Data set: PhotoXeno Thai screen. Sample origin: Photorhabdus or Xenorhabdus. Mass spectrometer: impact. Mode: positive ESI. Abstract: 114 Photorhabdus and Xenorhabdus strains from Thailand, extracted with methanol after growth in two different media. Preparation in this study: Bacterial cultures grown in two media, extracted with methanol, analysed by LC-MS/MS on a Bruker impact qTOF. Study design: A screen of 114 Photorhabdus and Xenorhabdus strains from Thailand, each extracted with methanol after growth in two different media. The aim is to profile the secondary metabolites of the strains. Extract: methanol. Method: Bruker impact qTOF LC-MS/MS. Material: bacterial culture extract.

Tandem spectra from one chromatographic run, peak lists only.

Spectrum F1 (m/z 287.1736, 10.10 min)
95.0840 [46], 105.0698 [35], 117.0693 [18], 118.9735 [19], 143.0722 [21], 152.9474 [29], 157.0869 [18], 168.0827 [24], 169.0255 [22], 178.0683 [19], 180.0805 [30], 193.1060 [20], 196.0743 [21], 211.1105 [55], 223.0959 [35], 224.0706 [30], 225.0360 [20], 225.0549 [24], 225.0779 [27], 239.1073 [29], 241.0731 [100], 243.0457 [28], 249.0904 [18], 252.1019 [24], 262.1425 [18], 266.1141 [24], 272.0351 [23], 284.1239 [44]

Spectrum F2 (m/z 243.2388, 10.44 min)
97.0669 [5], 98.0590 [6], 103.0501 [4], 105.0683 [16], 106.0682 [5], 107.0451 [5], 118.9201 [6], 120.0789 [13], 126.9650 [5], 128.0599 [5], 135.1143 [4], 137.0145 [4], 137.0726 [4], 138.9978 [4], 143.0792 [5], 145.9841 [5], 152.9507 [5], 153.0636 [4], 154.0726 [7], 159.0800 [5], 163.0219 [6], 177.9968 [6], 186.2211 [84], 187.2236 [9], 188.1070 [4], 195.9889 [4], 240.1034 [10], 243.2421 [100]

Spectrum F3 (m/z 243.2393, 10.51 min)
95.0838 [7], 97.1003 [3], 98.0576 [4], 103.0524 [7], 103.0840 [3], 105.0118 [2], 105.0694 [13], 106.0716 [4], 112.0240 [3], 115.0226 [2], 115.9347 [2], 117.0701 [2], 120.0795 [15], 121.1005 [3], 123.0053 [4], 136.9306 [6], 145.1026 [3], 154.0728 [8], 166.0453 [3], 175.0303 [4], 186.2213 [32], 187.2256 [5], 196.0789 [2], 218.1385 [3], 228.0928 [2], 240.1015 [3], 241.1095 [3], 243.2422 [100]

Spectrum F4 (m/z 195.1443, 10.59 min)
98.0585 [53], 99.0617 [17], 100.0734 [12], 103.0546 [14], 107.0470 [100], 107.0845 [19], 108.9610 [22], 110.0563 [26], 112.9545 [12], 115.0528 [19], 116.9740 [41], 123.0028 [17], 124.1111 [69], 130.9768 [12], 135.0460 [42], 135.0901 [15], 136.0491 [15], 137.0705 [12], 146.0897 [12], 154.0433 [15], 154.0719 [55], 162.0931 [20], 167.1214 [13], 169.1356 [28], 172.0981 [14], 176.1072 [11], 178.0832 [11], 182.0282 [12]
